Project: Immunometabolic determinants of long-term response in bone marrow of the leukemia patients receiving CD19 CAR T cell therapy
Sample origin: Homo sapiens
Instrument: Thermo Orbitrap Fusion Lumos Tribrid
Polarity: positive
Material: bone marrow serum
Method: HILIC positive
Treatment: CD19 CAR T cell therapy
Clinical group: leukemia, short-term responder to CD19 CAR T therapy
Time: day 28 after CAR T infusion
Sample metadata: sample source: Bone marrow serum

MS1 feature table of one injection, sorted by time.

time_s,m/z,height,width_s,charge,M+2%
117,352.3062,2.8e5,23,-,-
117,110.0600,2.0e5,18,-,-
118,269.0918,1.7e5,7,-,-
118,221.1367,1.6e5,34,-,-
118,312.3627,5.7e5,3,-,-
118,304.3001,5.1e5,4,-,-
119,174.1489,7.3e5,17,-,-
119,537.1912,1.9e5,59,-,-
120,124.0869,1.1e6,5,-,-
120,251.1850,2.5e5,24,-,-
121,107.0491,1.1e6,4,-,-
121,284.3313,7.9e5,4,1,-
121,174.0788,6.7e5,19,-,-
121,218.1541,2.8e5,55,-,-
121,171.0553,2.0e5,26,-,-
121,136.0393,1.7e5,9,-,-
121,102.1277,1.4e6,9,-,-
121,300.1344,1.1e6,29,1,-
121,490.2799,5.3e5,77,1,-
121,176.0900,5.2e5,25,-,-
121,255.1128,4.3e5,25,-,-
121,145.0496,2.5e5,12,-,-
121,225.0064,2.3e5,12,-,-
121,508.3754,2.1e5,17,-,-
121,84.0808,1.9e5,45,-,-
121,673.5279,1.6e5,4,-,-
122,154.0499,1.2e6,9,-,-
122,158.0600,8.1e5,25,-,-
122,177.0659,7.6e5,9,-,-
122,352.3210,5.1e5,69,-,-
122,172.0870,3.9e5,25,-,-
122,250.0253,3.1e5,55,-,-
122,446.1808,2.8e5,34,-,-
122,233.0923,2.3e5,21,-,-
122,111.0804,1.9e5,13,-,-
122,108.0444,1.6e5,6,-,-
122,194.1175,9.0e5,62,-,-
122,533.2547,8.9e5,104,-,-
122,137.0457,7.1e5,3,-,-
122,283.1078,3.5e5,24,-,-
122,192.0849,2.8e5,14,-,-
122,105.0699,1.6e5,12,-,-
123,114.0913,1.1e6,22,-,-
123,279.0933,5.3e5,4,-,-
123,148.0968,4.4e5,49,-,-
123,412.3211,2.7e5,4,-,-
123,124.0757,2.1e5,25,-,-
123,272.1500,1.9e5,20,-,-
123,136.0618,1.8e5,24,-,-
124,222.1126,4.2e5,105,1,-
124,162.0550,2.3e5,8,-,-
124,207.1240,2.2e5,40,-,-
124,310.2014,1.8e5,70,-,-
124,147.0634,1.8e5,31,-,-
124,121.1012,1.7e5,20,-,-
124,166.0862,1.6e5,35,-,-
124,228.0198,4.1e5,59,-,-
124,216.0769,2.2e5,15,-,-
124,363.1803,1.9e5,32,-,-
124,296.1316,1.8e5,65,-,-
124,680.4803,1.8e5,29,-,-
125,183.1128,4.4e5,12,-,-
125,271.0144,3.4e5,32,-,-
125,298.0970,2.5e5,10,-,-
125,124.0869,1.9e6,2,-,-
125,97.0760,7.3e5,3,-,-
125,192.1747,2.5e5,16,-,-
125,287.1100,2.0e5,12,-,-
125,122.0712,1.6e5,16,-,-
125,101.0597,1.6e5,28,-,-
126,97.0477,9.5e5,3,-,-
126,178.2887,6.7e5,13,-,-
126,137.0457,1.3e6,4,-,-
126,178.2873,8.7e5,4,-,-
126,189.0659,2.1e5,25,-,-
127,268.9985,3.7e5,4,-,-
127,335.2217,2.2e5,34,-,-
127,499.3484,2.2e5,12,-,-
128,132.0444,1.1e6,24,1,-
128,277.1015,1.8e5,12,-,-
128,129.0658,4.1e5,14,-,-
128,152.0706,2.6e5,21,-,-
129,124.0868,8.2e5,3,-,-
130,256.3000,3.1e5,10,-,-
131,376.2329,2.2e5,8,-,-
131,147.0553,1.3e6,51,1,-
131,124.0869,1.3e6,2,-,-
131,251.1755,9.0e5,15,1,-
131,79.0416,8.0e5,10,-,-
131,174.1489,5.9e5,7,-,-
131,264.1761,4.1e5,28,-,-
131,264.1728,3.2e5,21,-,-
131,156.1383,3.0e5,62,-,-
131,210.0091,2.3e5,48,-,-
131,171.0747,1.6e5,31,-,-
132,213.1233,2.7e5,13,-,-
132,163.0502,1.7e5,55,-,-
132,97.0760,8.8e5,9,-,-
132,111.0552,5.2e5,20,-,-
132,161.0709,3.5e5,26,-,-
